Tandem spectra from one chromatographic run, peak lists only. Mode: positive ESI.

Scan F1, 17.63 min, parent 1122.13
1078.543 [100] 571.015 [29] 878.336 [20] 993.726 [18] 1104.390 [15] 1079.453 [14] 1103.461 [12] 1090.830 [11] 877.407 [11] 1074.618 [10] 1017.382 [8] 859.613 [7] 1016.212 [7] 989.967 [7] 881.048 [6] 1065.433 [6] 989.109 [6] 1077.312 [5] 1060.440 [5] 1105.150 [5] 896.508 [5] 1095.215 [5] 927.542 [5] 1050.569 [5] 1085.812 [5] 1038.594 [5] 940.590 [4] 1105.906 [4] 645.713 [4] 540.029 [4] 900.812 [4] 1003.670 [4] 988.088 [4] 974.391 [4] 961.521 [3] 979.387 [3]

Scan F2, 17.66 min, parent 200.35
87.987 [100] 101.958 [85] 116.061 [35] 130.018 [14] 73.888 [14] 144.094 [9] 70.973 [8] 99.980 [6] 82.915 [5] 158.129 [5] 96.948 [4] 68.946 [3] 162.937 [3] 95.038 [3] 71.977 [3] 92.902 [2] 109.056 [2] 113.931 [2] 124.950 [1] 66.903 [1] 111.148 [1] 172.000 [1] 121.054 [1]

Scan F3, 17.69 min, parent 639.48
607.391 [100] 580.292 [38] 608.333 [30] 565.325 [13] 581.226 [12] 579.636 [9] 621.290 [7] 521.370 [7] 566.396 [5] 553.561 [3] 522.491 [2] 547.428 [2] 513.452 [2] 552.591 [2] 563.557 [1] 375.221 [1] 391.344 [1] 622.209 [1] 504.478 [1]

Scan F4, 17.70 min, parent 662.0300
574.310 [100] 629.210 [91] 630.153 [72] 575.368 [65] 633.201 [39] 634.069 [26] 643.277 [25] 601.321 [20] 463.299 [12] 602.303 [12] 644.445 [12] 603.356 [10] 543.485 [10] 557.211 [5] 544.496 [4] 617.073 [4] 556.324 [3] 631.541 [3] 582.623 [3] 647.928 [3] 628.104 [3] 588.849 [2] 491.055 [2] 586.946 [2] 309.063 [2] 564.655 [2] 369.315 [2] 618.608 [2] 604.390 [1] 583.357 [1] 407.403 [1] 625.412 [1] 594.503 [1] 525.431 [1] 546.605 [1] 579.406 [1]

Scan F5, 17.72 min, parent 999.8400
853.768 [100] 854.746 [41] 886.555 [17] 887.597 [5] 872.725 [3] 967.583 [3] 895.679 [2] 872.057 [2] 740.810 [1] 835.616 [1] 896.765 [1]

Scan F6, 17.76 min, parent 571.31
549.120 [100] 561.908 [22] 562.567 [19] 549.923 [14] 553.049 [11] 540.204 [7] 462.104 [5] 541.198 [5] 463.224 [5] 550.589 [4] 513.740 [4] 512.472 [4] 485.475 [4] 507.380 [3] 498.478 [3] 511.489 [3] 534.751 [3] 510.353 [3] 535.398 [3] 553.766 [2] 464.236 [2] 244.228 [2] 563.528 [2] 499.250 [2] 519.853 [2] 474.527 [2] 557.034 [2] 446.859 [2] 496.051 [2] 531.409 [1] 227.202 [1] 518.761 [1] 508.008 [1] 551.932 [1] 525.484 [1] 506.239 [1]

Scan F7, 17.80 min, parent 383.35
323.243 [100] 365.158 [9] 221.153 [8] 314.073 [8] 315.270 [6] 324.341 [6] 255.245 [6] 173.041 [5] 339.030 [5] 177.112 [4] 159.192 [4] 187.117 [4] 232.152 [4] 202.958 [3] 145.106 [3] 375.662 [3] 326.784 [3] 340.007 [3] 301.257 [3] 218.998 [3] 316.752 [2] 174.928 [2] 328.333 [2] 265.246 [2] 227.218 [2] 198.962 [2] 165.058 [2] 270.712 [2] 118.973 [2] 259.082 [2] 171.108 [2] 325.161 [2] 313.192 [2] 233.091 [1] 130.933 [1] 302.335 [1]

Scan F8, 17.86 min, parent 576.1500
462.201 [100] 518.383 [91] 511.280 [74] 375.379 [67] 502.343 [49] 511.929 [39] 244.188 [35] 347.228 [29] 561.452 [27] 403.416 [26] 531.552 [21] 559.505 [19] 530.552 [19] 463.090 [19] 517.230 [18] 444.299 [17] 501.362 [17] 376.399 [15] 485.736 [15] 369.003 [13] 557.434 [12] 547.580 [12] 558.506 [12] 516.495 [12] 540.407 [11] 441.267 [11] 562.317 [10] 520.142 [10] 223.131 [10] 331.739 [9] 463.743 [8] 436.252 [8] 544.506 [8] 352.131 [8] 519.273 [8] 563.965 [8]

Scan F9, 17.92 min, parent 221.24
203.143 [100] 160.939 [58] 162.985 [22] 149.048 [20] 147.049 [11] 118.910 [10] 177.116 [7] 133.150 [6] 138.940 [5] 106.901 [4] 121.023 [4] 109.026 [4] 135.003 [3] 94.945 [3] 151.038 [3] 137.058 [3] 123.015 [3] 165.038 [3] 179.170 [2] 175.197 [1] 80.870 [1]

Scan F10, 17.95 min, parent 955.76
828.564 [100] 809.581 [33] 829.579 [14] 810.577 [6] 682.608 [4]

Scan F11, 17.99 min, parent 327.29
232.968 [100] 251.050 [69] 201.106 [46] 269.309 [44] 291.238 [34] 313.826 [28] 205.133 [27] 268.137 [27] 229.261 [26] 183.093 [25] 215.010 [22] 198.771 [20] 293.685 [20] 309.344 [20] 147.164 [19] 298.219 [17] 175.023 [17] 189.176 [15] 258.926 [15] 310.777 [14] 192.118 [12] 271.806 [11] 217.268 [10] 306.110 [10] 170.883 [10] 258.121 [10] 255.187 [9] 185.053 [9] 283.314 [9] 151.866 [8] 256.001 [8] 153.149 [8] 285.249 [7] 137.072 [6] 185.947 [6] 227.267 [6]

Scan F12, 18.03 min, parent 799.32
767.573 [100] 766.615 [87] 781.425 [86] 741.585 [83] 780.659 [72] 740.668 [55] 763.027 [54] 782.111 [49] 768.943 [41] 727.387 [39] 701.604 [38] 756.533 [36] 735.596 [33] 754.931 [31] 734.271 [29] 731.038 [29] 739.917 [28] 708.143 [28] 649.059 [27] 651.182 [25] 702.600 [25] 779.702 [25] 769.722 [23] 360.279 [22] 711.561 [21] 572.816 [21] 543.259 [20] 715.749 [20] 725.121 [19] 395.248 [18] 683.554 [18] 763.748 [18] 638.643 [17] 568.176 [17] 639.490 [16] 349.324 [16]

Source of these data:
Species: Okeania lorea
MS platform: LTQ Advantage Max spectrometer
Study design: Cyanobacterial samples identified as Okeania lorea were analysed by LC-MS/MS for GNPS molecular networking.
Run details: method: LTQ Advantage Max
Project: Cyanobacteria, Okeania lorea
